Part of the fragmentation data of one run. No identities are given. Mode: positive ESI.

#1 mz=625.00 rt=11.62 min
98.962 46
100.076 51
134.097 300
201.047 57
210.128 31
211.136 64
279.094 68
282.223 999
283.226 220
284.296 69
290.193 39
292.207 35
310.255 36
313.169 46
320.298 30
344.332 31
378.410 234
379.414 52
405.278 173
405.345 49
406.281 46
443.334 33
457.296 30
457.350 28
466.537 43
542.533 100
543.533 29
566.626 36

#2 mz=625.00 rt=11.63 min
134.097 318
201.047 73
210.128 37
211.136 65
228.232 47
279.094 70
282.222 999
283.225 213
284.295 91
290.191 54
292.206 40
310.253 42
313.167 49
344.331 46
351.299 54
356.331 39
369.306 51
378.409 225
379.412 49
405.276 272
405.343 67
406.280 71
443.331 41
457.348 40
466.536 53
503.312 39
542.530 88
566.624 37

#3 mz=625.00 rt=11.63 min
100.076 46
115.086 49
134.097 302
201.047 88
211.135 56
228.233 82
279.094 90
282.222 999
283.225 214
284.296 113
290.190 70
292.206 53
310.254 61
313.167 54
344.330 62
349.257 50
351.299 87
356.331 52
369.308 79
378.409 203
405.277 411
405.344 79
406.280 101
443.334 52
457.349 52
466.535 51
542.530 80
545.275 47

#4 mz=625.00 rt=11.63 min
100.076 78
115.086 86
134.096 293
201.047 137
228.233 218
276.174 86
279.094 138
282.222 999
283.225 210
284.295 161
290.190 155
292.206 87
310.254 101
313.169 78
324.270 82
344.331 125
349.255 82
351.299 154
356.331 104
369.307 125
378.409 231
405.276 625
405.344 125
406.279 158
443.335 84
457.349 96
542.531 90
566.624 76

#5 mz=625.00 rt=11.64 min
100.076 161
115.087 159
134.097 294
201.047 304
228.232 511
276.174 180
279.094 327
282.222 999
283.225 201
284.296 277
290.191 347
292.206 173
308.238 147
310.253 180
324.268 148
344.332 253
349.255 150
351.299 253
356.333 211
369.306 234
378.409 289
405.276 941
405.344 141
406.280 215
413.324 142
443.334 159
457.348 185
566.624 167

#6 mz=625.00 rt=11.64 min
100.076 252
201.047 514
228.233 748
276.174 337
279.094 440
282.221 694
284.295 342
290.190 666
292.206 298
306.223 225
308.237 238
310.252 261
320.295 215
322.254 245
324.268 250
342.314 218
344.331 413
349.255 255
351.300 319
356.332 315
369.306 379
378.410 308
405.276 999
406.279 219
413.322 223
443.333 242
457.349 283
566.622 264

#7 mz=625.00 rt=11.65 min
100.076 296
201.047 636
228.232 806
276.175 389
279.095 617
282.222 442
284.295 335
290.191 999
292.206 323
296.237 272
308.237 320
310.253 336
312.269 266
320.296 286
322.253 298
324.268 284
342.315 269
344.330 545
349.256 271
351.299 344
356.331 445
369.306 399
378.409 273
405.276 762
443.334 341
457.348 405
487.358 276
566.623 290

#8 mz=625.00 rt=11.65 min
98.961 261
100.076 326
201.046 565
228.233 510
276.176 412
279.094 586
284.296 257
290.190 999
292.206 303
296.237 256
306.222 237
308.237 308
310.254 310
312.270 268
320.295 303
322.252 277
324.269 270
344.330 430
349.256 281
351.299 231
356.331 420
369.303 280
405.278 355
413.325 261
443.335 313
457.350 377
487.359 239
566.626 228

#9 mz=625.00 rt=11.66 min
98.962 227
100.076 289
124.086 200
201.047 584
228.233 274
276.175 374
279.094 634
290.190 999
291.193 257
292.206 310
296.238 270
306.222 214
308.237 252
310.253 289
312.268 217
320.295 254
322.253 223
324.268 231
332.295 194
344.331 380
349.257 209
356.331 342
369.303 213
413.323 211
443.335 254
457.349 300
471.345 203
487.359 194

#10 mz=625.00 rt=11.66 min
98.962 191
100.075 261
201.047 506
276.176 368
279.094 537
290.190 999
291.194 221
292.206 312
296.238 239
306.221 197
308.237 256
310.254 277
312.268 200
320.237 173
320.294 241
322.252 204
324.268 226
332.296 187
342.315 189
344.330 318
349.257 175
356.332 345
392.426 178
413.323 212
443.335 233
457.349 279
487.359 187
564.609 220

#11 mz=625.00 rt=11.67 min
98.962 201
100.076 261
201.047 500
276.175 323
278.190 174
279.094 503
290.191 999
291.193 214
292.206 268
294.222 169
296.238 231
306.222 186
308.238 235
310.252 240
312.270 227
320.237 170
320.296 266
322.253 198
324.268 217
342.317 190
344.331 283
356.331 292
392.426 178
413.324 204
443.333 221
457.349 277
564.607 269
566.625 194

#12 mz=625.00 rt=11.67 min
98.962 220
100.076 259
124.087 219
201.046 518
276.175 363
279.094 570
290.190 999
291.193 250
292.205 348
294.222 207
296.238 272
306.222 214
308.238 226
310.253 291
312.268 217
320.295 257
322.253 220
324.269 279
332.295 191
344.330 318
356.331 359
359.253 190
392.425 191
413.325 195
443.333 254
457.348 272
564.608 390
566.621 202

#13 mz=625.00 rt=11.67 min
98.962 239
100.076 309
124.087 200
201.047 611
276.175 397
279.094 664
290.191 999
291.193 208
292.206 354
294.221 229
296.237 297
306.222 261
308.237 273
310.253 284
312.269 257
320.295 308
322.252 236
324.269 287
332.296 203
342.317 226
344.331 339
356.331 370
359.250 243
413.325 239
443.332 282
457.351 304
564.606 454
566.621 241

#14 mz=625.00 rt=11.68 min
98.962 238
100.076 348
201.047 615
276.175 396
279.094 635
290.191 999
291.194 230
292.206 471
294.223 229
296.239 320
306.223 263
308.238 272
310.253 299
312.269 251
320.295 334
322.253 257
324.270 301
342.315 258
344.331 383
356.331 386
359.252 270
392.426 227
413.323 267
443.333 272
457.349 287
487.361 207
564.608 515
566.625 261

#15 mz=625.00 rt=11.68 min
98.962 274
100.077 339
124.088 264
201.047 691
276.176 407
279.094 720
290.191 999
292.206 448
294.222 249
296.238 364
306.223 302
308.239 290
310.253 321
312.269 334
320.295 348
322.254 301
324.270 353
332.297 289
342.317 262
344.329 415
356.332 454
359.252 354
369.303 254
413.322 280
443.332 293
457.349 324
564.607 491
566.623 240

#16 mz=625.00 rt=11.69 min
98.962 327
100.076 357
201.047 739
276.174 416
279.094 732
290.191 999
292.206 527
294.221 272
296.237 356
304.207 249
306.221 287
308.237 305
310.253 338
312.270 413
320.294 333
322.252 299
324.268 393
342.316 255
344.331 532
349.256 255
356.331 456
359.254 357
369.306 288
413.326 276
443.334 344
457.350 357
487.361 256
564.608 481

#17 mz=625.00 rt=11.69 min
98.962 327
100.076 423
115.086 306
124.087 328
201.047 930
276.174 461
279.094 880
290.190 999
292.205 549
296.237 383
306.223 336
308.236 310
310.253 396
312.269 378
320.237 316
320.295 370
322.253 352
324.269 489
332.296 347
344.332 589
351.300 295
356.330 486
359.254 328
377.316 328
413.325 301
443.333 366
457.350 367
564.608 422

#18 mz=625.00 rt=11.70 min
100.076 469
115.087 641
201.047 999
276.175 513
279.095 993
290.191 964
292.205 589
296.238 390
298.253 320
304.207 318
306.223 350
308.238 356
310.254 454
312.268 408
320.295 387
322.253 352
324.269 468
332.295 355
344.331 659
351.300 335
356.331 496
359.251 345
377.316 744
395.326 462
413.325 349
443.334 390
457.349 374
564.608 331

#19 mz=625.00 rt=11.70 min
98.963 273
100.076 366
115.087 693
124.088 281
201.047 700
276.176 396
279.094 725
290.191 693
292.207 489
304.208 298
306.221 271
308.238 290
310.254 366
312.269 384
320.296 339
322.252 307
324.270 335
332.296 295
344.331 620
356.331 384
377.315 999
378.313 400
395.327 683
413.328 338
425.298 286
443.335 321
457.350 320
564.609 288

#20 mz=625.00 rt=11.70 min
98.962 198
100.076 291
115.087 607
201.046 550
276.175 300
278.190 211
279.094 537
290.191 487
292.206 393
296.238 216
304.207 236
306.222 200
310.254 248
312.269 282
320.294 245
322.252 214
324.268 280
342.316 204
344.331 494
356.331 280
377.316 999
378.311 414
395.327 688
406.442 205
413.327 236
425.302 241
443.335 201
457.351 229

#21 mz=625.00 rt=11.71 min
100.076 269
115.086 579
201.046 485
276.175 268
278.190 202
279.094 480
290.190 318
292.205 348
298.253 192
304.206 184
306.221 184
308.237 175
310.252 227
312.270 264
320.295 231
322.253 194
324.267 272
332.294 175
344.331 437
356.331 269
377.315 999
378.312 409
395.326 654
406.441 187
413.329 231
425.299 274
457.350 215
566.621 189

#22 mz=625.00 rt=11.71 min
98.961 194
100.076 299
115.087 582
124.087 190
201.046 548
276.175 330
278.190 269
279.094 544
290.191 303
292.205 374
304.207 275
308.238 202
310.253 251
312.268 296
320.295 253
322.253 189
324.269 297
344.331 510
356.330 299
377.316 999
378.309 474
395.327 690
413.327 258
425.300 296
443.333 216
457.349 260
564.608 192
566.624 195

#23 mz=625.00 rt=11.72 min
100.076 321
115.086 546
124.087 249
201.047 671
276.175 352
278.191 320
279.094 713
290.191 330
292.207 490
296.238 246
298.254 292
304.206 277
308.239 282
310.253 316
312.268 354
320.295 312
322.252 253
324.269 407
332.295 246
344.331 642
356.330 332
377.316 999
378.309 510
395.327 690
413.328 301
425.301 372
443.335 277
457.349 286

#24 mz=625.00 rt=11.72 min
100.076 489
115.087 492
124.087 331
201.047 951
276.175 490
278.190 467
279.093 999
290.190 337
292.206 579
298.253 389
304.206 409
306.222 375
308.237 348
310.254 442
312.268 500
320.295 534
322.253 391
324.268 456
332.296 380
344.330 779
356.331 409
377.315 958
395.327 621
413.327 397
425.299 362
443.334 320
457.350 406
487.357 317

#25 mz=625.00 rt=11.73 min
100.076 519
115.087 502
124.087 347
201.047 999
276.177 431
278.191 519
279.094 945
290.191 349
292.206 587
298.253 416
304.206 494
306.222 350
308.238 382
310.253 471
312.269 544
320.294 557
322.252 406
324.269 548
332.295 349
342.315 330
344.331 780
356.332 552
358.345 338
377.317 745
395.327 480
413.325 374
443.335 418
457.348 375

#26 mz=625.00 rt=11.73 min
98.961 295
100.075 340
124.087 243
201.046 980
276.175 310
278.190 282
279.094 999
290.190 287
292.204 397
294.222 250
296.238 291
301.075 260
304.206 256
306.222 318
308.237 304
310.253 338
312.268 303
320.237 270
320.295 376
322.253 256
324.268 467
332.297 293
344.331 370
356.331 386
358.346 316
413.326 295
443.332 350
457.349 273

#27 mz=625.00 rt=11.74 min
98.962 365
100.076 503
201.046 961
276.174 336
278.190 372
279.094 999
290.191 413
292.206 511
296.238 403
298.253 363
302.191 347
304.206 330
306.222 466
308.237 424
310.253 508
312.269 429
320.295 631
322.253 391
324.268 602
332.295 435
342.316 353
344.331 465
356.332 511
358.348 555
443.334 447
457.352 468
554.370 388
576.384 362

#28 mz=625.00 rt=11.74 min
98.962 336
100.076 499
201.046 859
276.175 301
278.100 385
278.190 331
279.094 999
290.191 387
292.207 415
294.221 296
296.238 366
306.221 382
308.237 337
310.253 472
312.268 353
320.236 325
320.294 424
322.253 358
324.268 507
332.294 307
344.329 324
356.330 447
358.346 589
413.322 293
443.333 399
457.350 386
554.368 354
576.387 355

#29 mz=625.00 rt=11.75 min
98.961 238
100.076 426
124.086 232
201.046 864
278.099 388
279.094 999
284.295 345
290.190 357
292.205 355
294.222 257
296.237 311
306.221 311
308.237 309
310.252 331
312.269 325
320.294 349
322.252 286
324.268 415
332.294 289
344.331 270
356.331 396
358.346 517
443.333 351
457.350 310
554.370 359
554.873 240
566.624 290
576.385 255

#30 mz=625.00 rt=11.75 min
98.961 239
100.076 362
201.047 766
276.175 254
278.100 577
279.094 999
284.295 666
290.190 425
292.204 275
294.221 284
296.236 314
302.192 252
306.222 323
308.237 322
310.254 390
312.268 283
320.236 252
320.294 299
322.252 286
324.268 360
332.295 295
356.331 349
358.347 531
443.334 314
457.348 297
554.369 364
566.623 277
576.384 259

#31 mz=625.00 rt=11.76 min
98.962 202
100.076 300
201.047 496
278.100 502
279.095 625
284.295 999
290.190 336
292.206 224
294.222 202
296.237 204
302.192 173
306.222 234
308.237 242
310.253 301
312.268 203
320.295 244
322.254 206
324.269 265
332.294 216
356.332 248
358.347 436
392.426 210
413.325 210
443.334 209
457.348 214
487.361 175
554.370 356
576.383 174

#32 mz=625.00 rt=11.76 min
100.076 152
124.087 95
201.047 267
278.100 303
279.095 300
284.295 999
285.298 170
290.190 176
292.206 104
296.237 126
298.253 104
306.222 127
308.237 119
310.253 130
312.268 124
320.296 129
322.254 108
324.270 166
332.295 115
336.269 92
356.330 125
358.347 261
392.424 200
443.333 119
457.349 103
487.360 95
554.371 209
554.870 104

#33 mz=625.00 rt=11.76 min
100.076 88
124.087 60
201.046 176
250.176 59
278.100 185
279.095 200
284.295 999
285.299 195
290.191 109
292.206 70
296.237 64
306.221 69
308.238 71
310.253 82
312.270 64
320.295 66
322.252 60
324.269 89
332.296 65
356.332 81
358.346 141
392.425 211
443.334 67
457.348 69
554.370 134
554.872 77
556.545 77
576.386 67

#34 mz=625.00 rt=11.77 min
100.076 59
124.088 43
201.046 117
250.179 48
276.175 44
278.100 138
279.095 159
284.295 999
285.298 189
290.191 72
292.206 53
306.222 49
308.237 49
310.252 59
312.268 48
322.253 57
324.270 68
332.295 48
349.255 42
356.330 60
358.347 100
392.425 209
393.429 47
443.333 45
457.349 46
554.369 99
554.871 52
556.544 79

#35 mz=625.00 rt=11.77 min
100.075 45
124.087 33
201.046 95
250.176 36
278.100 83
279.094 109
284.295 999
285.298 183
290.190 53
292.206 40
304.207 34
306.222 43
308.237 41
310.253 40
312.268 38
320.295 40
322.252 33
324.269 52
332.296 35
356.331 48
358.346 68
392.424 195
393.427 49
443.333 37
457.348 37
554.369 90
554.872 50
556.544 79

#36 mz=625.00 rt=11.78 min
100.076 44
201.047 86
276.176 34
278.100 57
279.095 95
284.295 999
285.298 186
288.176 29
290.190 45
292.206 38
296.238 29
298.252 31
304.207 32
306.221 39
308.238 34
310.254 41
312.268 31
322.253 33
324.269 45
356.332 37
358.347 61
392.425 177
393.427 42
443.334 32
457.348 33
554.370 85
554.873 47
556.544 72

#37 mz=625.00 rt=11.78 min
100.076 43
201.047 82
276.174 38
278.099 43
279.094 92
284.295 999
285.298 187
290.190 36
292.206 41
304.206 35
306.222 40
308.238 32
310.252 37
312.269 36
320.295 35
322.252 30
324.269 47
332.294 31
356.331 42
358.346 52
392.424 170
393.428 41
443.332 34
457.349 32
515.391 30
554.369 105
554.872 55
556.545 72

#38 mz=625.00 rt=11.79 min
100.076 59
124.087 39
201.046 114
276.175 54
279.094 118
284.295 999
285.298 185
290.191 49
292.207 45
304.205 47
306.222 49
308.237 39
310.253 53
312.268 42
320.295 37
322.253 39
324.268 48
332.295 44
356.331 44
358.347 61
392.425 176
393.429 43
443.335 37
457.348 39
515.392 41
554.370 136
554.872 70
556.543 64

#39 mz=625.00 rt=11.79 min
100.076 73
201.046 133
276.176 68
279.094 141
284.295 999
285.298 174
290.190 62
292.206 64
304.206 74
306.222 61
308.236 51
310.254 65
312.268 60
320.296 55
322.253 50
324.269 70
332.296 57
344.332 50
356.331 67
358.347 74
392.424 173
443.334 57
457.349 52
515.391 58
554.370 182
554.871 100
556.545 76
566.623 53

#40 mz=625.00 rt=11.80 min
100.076 123
201.047 213
276.175 132
279.093 223
284.295 999
285.298 161
290.190 104
292.206 107
304.205 116
306.223 106
308.237 94
310.252 108
312.268 106
320.295 81
322.252 92
324.268 132
332.294 84
344.330 90
356.330 114
358.346 108
392.425 224
457.349 97
515.389 90
554.368 335
554.872 180
555.374 86
556.545 83
566.622 104

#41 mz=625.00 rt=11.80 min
100.076 205
124.088 146
201.047 403
276.175 221
279.094 451
284.295 999
285.299 158
290.190 187
292.207 211
304.207 217
306.223 192
308.237 172
310.253 181
312.271 180
320.296 153
322.254 175
324.269 199
344.333 158
356.331 184
358.346 188
392.425 239
399.318 180
443.335 163
457.349 153
515.392 152
554.370 625
554.871 326
566.623 163

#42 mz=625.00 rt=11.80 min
100.076 293
201.047 617
228.233 288
276.175 354
279.094 700
284.295 729
290.190 326
292.205 302
304.206 383
306.220 301
308.237 268
310.254 253
312.269 236
322.253 250
324.267 302
332.297 223
344.330 217
356.331 271
358.347 249
392.425 292
399.317 292
411.308 264
443.334 211
457.350 223
515.391 213
554.369 999
554.871 516
573.469 319

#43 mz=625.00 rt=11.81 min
100.076 285
201.046 658
228.233 651
276.175 416
279.094 678
283.263 228
284.294 340
290.190 404
292.206 330
304.206 440
306.222 267
308.237 248
310.253 299
310.310 345
312.269 239
320.296 231
322.253 260
324.269 347
332.295 228
344.331 255
356.331 251
358.347 256
411.307 545
443.333 248
457.349 252
554.368 999
554.871 550
573.472 602

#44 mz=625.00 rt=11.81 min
100.076 304
201.046 562
228.232 951
276.175 416
279.094 595
283.263 329
290.190 538
292.206 278
304.206 376
306.223 260
308.237 244
310.253 258
310.311 565
312.269 239
320.237 223
322.254 243
324.269 343
356.331 253
358.347 236
399.317 293
411.307 929
443.334 245
455.334 388
457.348 259
554.370 999
554.872 580
573.470 791
574.474 226

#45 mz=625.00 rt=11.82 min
100.076 198
201.047 373
228.232 999
276.175 316
279.094 440
283.264 275
290.190 456
292.205 196
304.205 309
308.237 182
310.253 182
310.310 567
312.269 168
324.268 232
344.331 169
356.331 185
358.346 187
411.307 989
412.311 196
443.336 185
455.334 500
457.347 164
471.348 186
554.370 724
554.870 402
555.373 162
573.470 671
574.472 212

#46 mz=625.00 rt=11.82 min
100.076 154
201.047 311
228.233 999
229.236 136
276.175 240
279.095 317
283.263 269
290.190 479
292.205 153
304.206 245
306.222 147
310.255 139
310.311 506
324.269 199
344.332 136
358.347 155
411.308 999
412.312 206
443.334 134
455.333 576
457.348 146
471.350 173
499.360 169
554.370 560
554.872 298
555.372 138
573.471 502
574.475 150

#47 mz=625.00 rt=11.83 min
100.076 119
201.047 245
228.232 799
276.175 193
279.094 256
283.263 283
290.190 472
291.192 105
292.205 119
304.207 197
306.222 115
310.253 114
310.310 455
324.268 154
344.332 109
358.345 117
411.308 999
412.311 198
455.333 645
456.338 137
457.345 116
471.354 130
499.360 221
543.385 130
554.370 469
554.872 244
555.372 108
573.470 339

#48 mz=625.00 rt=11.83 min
100.076 116
201.046 202
228.232 686
276.175 191
278.100 117
279.094 236
283.263 286
290.190 519
291.192 117
304.205 203
306.222 114
310.253 102
310.311 392
324.268 126
358.347 132
411.307 999
412.311 222
455.334 803
456.337 170
457.346 125
471.353 114
499.359 292
543.385 165
554.370 411
554.873 267
555.370 119
573.470 245
587.413 129

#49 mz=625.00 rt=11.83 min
100.076 135
201.046 246
228.232 578
272.144 108
276.175 184
278.101 139
279.095 294
283.263 309
290.190 639
291.192 155
304.206 193
306.221 113
310.310 327
324.268 162
344.331 121
358.347 163
411.308 999
412.312 212
455.334 994
456.338 219
457.344 129
471.357 133
499.360 414
543.385 215
554.370 468
554.872 257
573.472 150
587.412 131

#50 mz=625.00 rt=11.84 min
100.076 117
201.047 258
228.232 395
276.174 162
278.100 161
279.094 331
283.263 295
290.190 712
291.193 156
292.116 129
292.205 116
304.207 182
310.311 214
324.268 145
344.331 125
358.346 183
411.308 827
412.311 175
455.334 999
456.338 209
457.345 148
471.356 150
499.360 459
543.386 254
554.370 472
554.871 247
555.370 128
587.412 117

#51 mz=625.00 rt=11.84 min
100.076 142
201.046 309
228.233 264
272.144 140
276.174 177
278.100 193
279.094 342
283.262 272
290.190 848
291.193 209
292.116 186
304.206 179
310.310 138
324.268 190
344.331 149
358.345 233
411.307 719
412.310 135
455.333 999
456.338 220
457.346 160
471.362 143
499.359 540
500.363 129
543.385 269
554.370 513
554.871 297
555.370 152

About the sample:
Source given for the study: cover crops
Method: UPLC T3 column, positive mode, Q-TOF DIA
Material: root exudate
Setting: hydroponic
Study: CoverCrop RootExudates LCMS/MS DIA
Tags: cover crops, root exudates
